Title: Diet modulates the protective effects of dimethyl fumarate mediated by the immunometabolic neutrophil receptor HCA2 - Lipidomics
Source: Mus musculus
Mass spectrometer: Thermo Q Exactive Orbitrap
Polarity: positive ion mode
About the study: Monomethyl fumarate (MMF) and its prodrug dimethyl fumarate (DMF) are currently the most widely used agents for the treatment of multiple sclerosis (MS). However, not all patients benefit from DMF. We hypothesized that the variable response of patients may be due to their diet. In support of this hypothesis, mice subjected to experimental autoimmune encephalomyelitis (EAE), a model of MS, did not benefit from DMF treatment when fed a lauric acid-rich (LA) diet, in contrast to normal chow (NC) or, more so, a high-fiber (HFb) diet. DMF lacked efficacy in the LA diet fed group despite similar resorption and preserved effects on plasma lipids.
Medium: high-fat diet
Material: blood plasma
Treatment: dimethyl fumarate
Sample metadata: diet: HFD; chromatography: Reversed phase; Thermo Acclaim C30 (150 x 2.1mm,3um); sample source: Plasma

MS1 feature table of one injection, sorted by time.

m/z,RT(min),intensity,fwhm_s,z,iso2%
645.618,18.76,2.9e5,12,1,-
1016.806,18.76,2.9e5,15,1,-
831.626,18.76,1.8e5,8,1,-
889.691,18.79,2.3e5,12,-,-
884.734,18.81,3.1e5,14,1,29
713.583,18.81,2.1e5,10,1,-
863.676,18.81,1.6e5,10,-,-
795.646,18.83,1.5e6,17,1,15
636.664,18.83,9.4e5,8,1,10
769.630,18.83,5.1e5,14,1,14
658.645,18.83,4.4e5,8,1,-
921.693,18.86,3.1e6,29,1,-
1013.697,18.86,1.8e6,9,1,37
790.690,18.86,1.7e6,15,1,18
633.578,18.86,1.5e6,11,1,10
887.651,18.86,1.5e6,15,1,-
904.737,18.86,1.3e6,9,1,23
909.692,18.86,1.0e6,9,1,25
764.675,18.86,5.3e5,13,1,16
619.601,18.86,5.3e5,18,1,-
937.667,18.86,4.8e5,26,1,43
654.639,18.86,3.6e5,18,1,-
569.455,18.86,3.0e5,11,1,-
593.585,18.86,2.9e5,11,1,-
1923.442,18.86,2.7e5,8,-,-
628.622,18.86,2.0e5,9,-,-
647.502,18.86,1.8e5,8,-,-
950.789,18.86,1.5e5,9,1,-
916.738,18.90,4.2e6,13,1,-
963.681,18.90,2.6e6,14,1,30
984.774,18.90,7.6e5,12,1,-
1034.789,18.90,4.5e5,8,1,-
1156.886,18.90,4.5e5,17,1,-
985.775,18.90,4.2e5,21,-,-
983.778,18.90,4.1e5,8,-,-
908.743,18.90,3.8e5,12,1,-
1796.394,18.90,3.2e5,12,1,-
849.696,18.90,3.1e5,9,-,-
1847.411,18.90,2.6e5,8,-,-
709.551,18.90,2.4e5,13,1,-
1872.426,18.90,2.4e5,11,1,-
1033.789,18.90,2.3e5,8,-,-
1720.364,18.90,2.0e5,12,1,-
655.505,18.90,1.8e5,12,-,-
663.569,18.90,1.7e5,13,-,-
954.751,18.90,1.7e5,11,1,-
786.598,18.92,2.4e6,9,1,-
810.598,18.92,1.9e6,9,1,22
760.582,18.92,9.1e5,9,1,16
836.614,18.92,4.8e5,9,-,-
813.683,18.92,3.9e5,9,-,-
671.632,18.92,2.3e5,11,-,-
1822.409,18.92,2.2e5,17,1,-
834.597,18.92,1.9e5,11,-,-
896.749,18.92,1.7e5,14,-,-
959.705,18.92,1.7e5,11,1,-
821.661,18.97,8.9e6,12,1,17
913.666,18.97,1.8e6,14,1,-
711.624,18.97,9.9e5,11,1,-
519.439,18.97,8.1e5,10,1,-
934.757,18.97,3.9e5,16,1,-
799.679,18.97,3.3e5,12,1,-
875.713,18.97,3.2e5,12,1,-
700.656,18.97,3.0e5,12,1,-
706.669,18.97,2.9e5,14,1,-
1746.378,18.97,2.8e5,12,1,-
1071.882,18.97,2.6e5,23,1,-
1696.365,18.97,2.3e5,12,1,-
660.663,18.97,1.6e5,10,1,-
1670.348,18.97,1.6e5,13,1,-
936.763,19.01,1.6e6,16,1,-
941.719,19.01,1.3e6,12,-,-
711.568,19.01,8.2e5,11,1,-
837.636,19.01,8.2e5,12,1,26
1018.820,19.01,4.4e5,11,1,-
1351.371,19.07,7.7e5,12,1,93
1350.369,19.07,5.8e5,9,-,-
444.929,19.07,2.1e5,140,-,-
858.728,19.10,7.3e5,34,1,38
863.650,19.10,6.3e5,21,1,21
685.608,19.10,5.3e5,10,1,-
1216.385,19.10,4.3e5,12,1,-
832.713,19.10,2.3e5,25,1,-
1106.870,19.10,1.9e5,25,-,-
852.854,19.10,1.8e5,96,-,-
316.188,19.10,1.7e5,150,-,-
784.866,19.10,1.5e5,91,-,-
935.707,19.12,7.5e5,14,1,31
1772.395,19.12,3.5e5,17,1,-
1722.377,19.12,3.5e5,17,1,-
1158.899,19.12,3.4e5,21,1,-
953.748,19.12,2.4e5,11,-,-
828.706,19.12,2.4e5,11,-,-
430.913,19.12,2.1e5,142,-,-
859.678,19.12,1.9e5,25,-,-
838.836,19.12,1.5e5,21,-,-
939.681,19.17,7.0e6,17,1,26
989.697,19.17,5.9e6,11,1,47
1018.781,19.17,4.6e6,9,1,21
1874.442,19.17,3.5e6,9,1,103
1824.424,19.17,3.4e6,15,1,-
960.774,19.17,2.2e6,15,1,29
901.726,19.17,2.0e6,13,-,-
1023.738,19.17,1.9e6,11,1,23
930.752,19.17,1.8e6,11,1,-
1010.790,19.17,1.7e6,11,1,32
959.780,19.17,1.4e6,21,-,-
1924.457,19.17,1.1e6,9,1,-
1132.886,19.17,8.7e5,19,1,37
1041.713,19.17,8.1e5,11,1,-
621.486,19.17,7.5e5,13,1,-
1009.795,19.17,6.9e5,11,-,-
919.660,19.17,6.7e5,13,-,-
1870.490,19.17,6.5e5,9,-,-
1127.669,19.17,5.8e5,13,1,-
919.853,19.17,5.4e5,13,-,-
903.733,19.17,5.2e5,13,-,-
545.455,19.17,5.2e5,29,1,-
854.723,19.17,4.7e5,15,-,-
1848.426,19.17,4.6e5,13,1,-
1819.469,19.17,4.4e5,14,1,-
1177.688,19.17,3.9e5,9,1,-
919.681,19.17,3.9e5,9,-,-
1042.814,19.17,2.9e5,19,-,-
731.614,19.17,2.6e5,17,-,-
1900.453,19.17,2.6e5,15,-,-
981.667,19.17,2.3e5,12,-,-
1263.643,19.17,1.8e5,11,-,-
798.676,19.21,3.6e5,10,-,-
1020.836,19.21,2.9e5,12,-,-
1040.800,19.21,2.6e5,21,1,-
1045.837,19.21,2.3e5,9,-,-
702.863,19.21,2.1e5,81,-,-
498.900,19.21,2.0e5,83,-,-
1332.638,19.21,1.5e5,10,-,-
847.677,19.24,7.2e6,24,-,-
571.471,19.24,1.6e6,18,1,-
849.683,19.24,1.3e6,21,-,-
1798.411,19.24,1.0e6,18,1,-
687.567,19.24,5.0e5,11,1,-
1195.659,19.24,3.0e5,13,1,-
548.474,19.24,2.9e5,9,-,-
689.581,19.24,2.9e5,12,1,-
310.309,19.24,2.1e5,15,-,-
1062.782,19.24,1.9e5,19,-,-
889.667,19.28,2.2e6,27,1,-
912.763,19.28,2.2e6,15,1,25
1774.409,19.28,1.8e6,15,1,-
1748.395,19.28,1.1e6,15,1,-
886.747,19.28,1.1e6,25,1,-
1724.392,19.28,6.6e5,9,-,-
891.705,19.28,6.0e5,9,-,-
825.694,19.28,4.3e5,17,-,-
856.722,19.28,4.3e5,13,-,-
1698.377,19.28,3.7e5,12,-,-
911.763,19.28,2.9e5,9,-,-
716.878,19.28,2.3e5,86,-,-
982.669,19.28,1.9e5,13,-,-
883.748,19.28,1.9e5,15,-,-
917.797,19.28,1.8e5,15,-,-
338.341,19.28,1.6e5,59,-,-
429.371,19.28,1.5e5,13,-,-
911.707,19.32,8.5e5,29,1,-
735.567,19.32,7.0e5,15,1,-
885.693,19.32,4.8e5,15,-,-
685.551,19.32,3.3e5,14,-,-
1850.441,19.35,3.5e6,11,1,-
969.830,19.35,9.8e5,15,1,-
597.486,19.40,4.6e6,22,1,-
1153.682,19.40,3.4e6,11,1,32
974.805,19.40,2.6e6,11,-,-
1893.428,19.40,1.7e6,9,1,-
880.737,19.40,1.3e6,29,-,-
1034.699,19.40,1.3e6,16,1,-
950.625,19.40,1.3e6,11,-,-
641.510,19.40,1.2e6,9,-,-
956.765,19.40,1.1e6,15,1,-
1015.809,19.40,1.1e6,11,-,-
1222.673,19.40,1.0e6,11,-,-
1014.807,19.40,1.0e6,9,-,-
830.722,19.40,9.9e5,22,1,-
337.272,19.40,7.7e5,18,-,-
647.501,19.42,7.9e6,11,1,16
985.792,19.42,7.4e6,11,-,-
1017.710,19.42,6.8e6,13,1,29
1821.485,19.42,3.1e6,18,1,-
1927.471,19.42,1.5e6,9,-,-
1007.682,19.42,1.4e6,11,1,-
1085.698,19.42,1.3e6,11,-,-
1770.456,19.42,6.9e5,15,-,-
1145.654,19.42,5.5e5,15,-,-
999.736,19.47,6.5e6,13,1,-
1289.660,19.47,1.2e6,11,1,-
1015.715,19.47,6.1e5,13,-,-
940.789,19.47,5.6e5,18,-,-
1800.423,19.50,4.9e6,9,1,-
1795.470,19.50,1.4e6,15,1,-
852.712,19.50,1.4e6,22,-,-
1074.900,19.50,8.1e5,19,-,-
847.676,19.54,9.1e6,9,1,-
915.682,19.54,6.1e6,11,1,-
369.350,19.54,4.6e6,11,1,-
1750.408,19.54,3.8e6,9,1,-
657.520,19.54,3.3e6,9,-,-
936.775,19.54,2.2e6,11,1,-
879.733,19.54,1.3e6,15,-,-
569.454,19.54,7.8e5,13,-,-
1776.424,19.58,6.2e6,11,1,-
711.567,19.58,1.9e6,12,1,-
1771.468,19.58,1.4e6,9,1,-
766.689,19.58,1.3e6,14,1,-
1802.438,19.61,9.3e6,14,1,-
1797.488,19.61,4.1e6,12,1,-
1852.454,19.61,4.0e6,12,1,-
1848.504,19.61,2.5e6,9,-,-
1700.393,19.61,1.6e6,12,1,-
706.612,19.61,1.6e6,14,1,-
937.723,19.61,1.5e6,12,1,-
1903.471,19.61,1.2e6,15,1,-
823.677,19.65,1.0e7,15,1,18
1823.502,19.65,9.7e6,9,1,-
932.767,19.65,9.0e6,15,1,-
962.790,19.65,6.6e6,12,1,26
974.796,19.65,6.3e6,12,1,-
1873.517,19.65,6.1e6,9,1,101
961.795,19.65,4.0e6,12,-,-
1726.408,19.65,3.7e6,15,1,-
906.753,19.65,3.7e6,28,1,-
958.784,19.65,3.5e6,23,1,-
797.661,19.65,2.9e6,15,1,-
1129.685,19.65,2.5e6,9,1,-
1928.482,19.65,2.2e6,20,1,-
521.455,19.65,2.2e6,12,1,-
673.518,19.65,1.8e6,15,-,-
519.439,19.65,1.6e6,9,-,-
1721.456,19.65,1.5e6,12,1,-
1043.725,19.65,1.4e6,9,1,-
857.740,19.65,1.3e6,28,-,-
1265.661,19.65,8.7e5,12,-,-
984.685,19.65,7.6e5,9,-,-
1333.649,19.65,6.1e5,10,-,-
647.631,19.65,5.8e5,12,-,-
991.713,19.69,6.1e6,12,1,91
1020.799,19.69,4.8e6,13,1,-
649.518,19.69,4.6e6,26,1,-
1012.805,19.69,2.7e6,12,1,-
1011.810,19.69,1.9e6,10,-,-
920.892,19.69,1.8e6,12,-,-
545.455,19.69,1.1e6,18,-,-
1025.752,19.69,7.6e5,14,-,-
1752.425,19.73,9.5e6,13,1,-
1747.471,19.73,4.1e6,11,1,-
863.689,19.73,3.8e6,11,1,-
1702.411,19.78,9.4e6,11,1,70
891.681,19.78,7.0e6,13,1,23
827.711,19.78,5.4e6,13,1,-
1773.488,19.78,4.3e6,13,1,-
1676.394,19.78,3.2e6,13,1,-
1697.456,19.78,3.2e6,11,-,-
912.776,19.78,3.0e6,11,1,46
856.737,19.78,3.0e6,20,-,-
871.668,19.78,2.3e6,22,-,-
865.665,19.78,2.3e6,16,1,-
621.486,19.78,7.0e5,19,-,-
256.299,19.78,4.5e5,36,-,-
1723.470,19.83,4.5e6,16,1,78
1079.671,19.83,1.1e6,22,-,-
617.512,19.83,5.1e5,13,-,-
917.696,19.87,9.7e6,14,1,24
1749.486,19.87,7.7e6,14,1,-
938.791,19.87,6.3e6,19,1,24
1001.753,19.87,5.9e6,21,1,-
937.794,19.87,4.2e6,11,-,-
897.698,19.87,4.0e6,11,-,-
571.470,19.87,3.6e6,14,1,-
913.723,19.87,2.5e6,16,1,-
1105.685,19.87,1.9e6,24,-,-
682.611,19.87,1.7e6,11,-,-
984.797,19.87,9.0e5,24,-,-
959.683,19.87,7.1e5,13,-,-
1022.815,19.92,1.0e7,13,1,-
887.710,19.92,1.8e6,16,-,-
1825.517,19.96,8.8e6,16,1,-
1906.505,19.96,2.8e6,19,1,106
1901.547,19.96,1.7e6,11,1,86
780.707,19.96,7.8e5,19,-,-
1875.535,20.01,9.4e6,11,1,88
597.487,20.01,8.6e6,14,1,-
1799.504,20.01,6.3e6,19,1,-
988.807,20.01,5.9e6,13,1,24
647.502,20.01,5.3e6,11,1,-
1854.464,20.01,5.0e6,11,1,-
832.736,20.01,4.5e6,14,1,-
1019.727,20.01,4.2e6,13,1,26
987.812,20.01,3.3e6,13,-,-
1849.523,20.01,2.9e6,11,1,-
806.722,20.01,1.9e6,16,1,-
1155.699,20.01,1.8e6,11,1,-
738.602,20.01,1.0e6,13,-,-
941.800,20.01,7.4e5,16,-,-
339.288,20.01,6.0e5,19,-,-
863.709,20.10,6.1e6,11,1,-
889.725,20.10,4.5e6,8,-,-
561.487,20.10,1.9e6,8,-,-
1794.468,20.10,1.6e6,16,-,-
587.502,20.10,1.3e6,11,-,-
934.783,20.14,7.9e6,22,1,-
1858.497,20.14,7.3e6,21,1,46
1075.913,20.14,4.5e6,22,1,36
1024.881,20.14,6.5e5,13,-,-
943.712,20.19,9.4e6,11,1,-
964.808,20.19,8.0e6,11,1,18
897.865,20.19,6.2e6,11,-,-
897.699,20.19,6.1e6,11,-,-
1852.537,20.19,5.5e6,21,1,82
1878.551,20.19,4.9e6,19,1,27
963.808,20.19,4.9e6,13,-,-
995.728,20.19,4.9e6,11,1,-
1884.510,20.19,4.4e6,16,1,-
521.455,20.19,3.7e6,11,-,-
1049.897,20.19,3.3e6,30,1,-
960.799,20.19,3.1e6,24,1,-
970.718,20.19,2.7e6,27,-,-
1131.702,20.19,1.9e6,11,-,-
337.273,20.19,7.2e5,24,-,-
794.722,20.23,8.6e6,11,1,-
768.706,20.23,2.2e6,11,1,-
825.693,20.27,9.9e6,16,1,-
1675.473,20.27,9.6e6,8,1,-
829.727,20.27,6.4e6,17,1,-
523.471,20.27,3.7e6,16,1,-
989.830,20.32,1.3e6,19,-,-
1830.555,20.37,1.0e7,14,-,-
913.800,20.37,9.2e6,38,-,-
914.792,20.37,7.3e6,14,1,-
649.517,20.37,7.3e6,14,1,-
940.808,20.37,6.4e6,11,-,-
945.715,20.37,4.6e6,22,-,-
971.728,20.37,4.3e6,22,-,-
874.865,20.37,3.9e6,11,-,-
893.700,20.41,6.8e6,17,1,-
919.714,20.41,5.6e6,22,1,-
1855.562,20.41,4.0e6,25,-,-
990.823,20.41,1.8e6,14,-,-
969.730,20.41,1.6e6,14,-,-
1081.686,20.41,1.5e6,19,-,-
1108.707,20.41,1.1e6,19,-,-
936.799,20.46,7.9e6,24,1,-
782.723,20.46,2.2e6,22,-,-
915.742,20.46,1.6e6,14,-,-
979.771,20.51,8.3e6,19,1,-
1005.787,20.51,5.7e6,11,1,-
1721.461,20.51,3.4e6,17,-,-
808.738,20.51,2.8e6,13,-,-
1861.519,20.51,2.8e6,17,-,-
537.486,20.51,9.6e5,17,-,-
865.725,20.55,9.2e6,11,-,-
651.534,20.55,9.1e6,19,1,-
1862.533,20.55,7.0e6,13,1,70
1857.580,20.55,6.1e6,11,1,63
891.742,20.55,6.0e6,13,-,-
653.549,20.55,3.4e6,16,-,-
1798.495,20.55,2.4e6,13,1,-
561.487,20.55,2.0e6,16,-,-
1774.497,20.55,1.8e6,10,-,-
992.840,20.55,1.4e6,16,-,-
917.753,20.55,1.1e6,10,-,-
1077.928,20.59,8.5e6,19,1,-
966.823,20.59,5.0e6,13,-,-
997.741,20.59,3.6e6,10,1,-
965.828,20.59,3.3e6,24,-,-
962.814,20.59,2.1e6,13,-,-
1026.846,20.63,7.8e6,13,1,-
981.783,20.63,5.9e6,13,1,-
1767.530,20.63,4.6e6,16,-,-
954.828,20.63,3.2e6,16,-,-
1793.548,20.63,2.2e6,10,1,-
1756.540,20.68,9.2e6,13,-,-
1051.912,20.68,6.0e6,24,1,36
827.711,20.68,5.4e6,8,-,-
1770.550,20.68,1.8e6,16,-,-
1834.585,20.73,7.1e6,16,1,-
1679.504,20.73,5.5e6,11,1,74
796.736,20.73,4.2e6,16,1,-
916.809,20.77,8.4e6,14,-,-
1003.849,20.77,7.5e6,20,-,-
1766.518,20.77,6.4e6,11,-,-
941.827,20.77,5.7e6,14,1,-
895.717,20.77,5.4e6,17,1,-
922.736,20.77,2.4e6,17,-,-
1860.600,20.77,1.3e6,19,-,-
947.725,20.82,7.1e6,11,1,-
938.816,20.82,6.6e6,25,1,-
629.549,20.82,5.8e6,11,-,-
973.740,20.82,4.1e6,14,1,-
964.833,20.82,2.1e6,23,-,-
627.534,20.86,7.8e6,17,1,-
1814.531,20.86,7.2e6,20,1,73
1028.859,20.86,3.3e6,27,1,-
1836.598,20.86,3.2e6,11,-,-
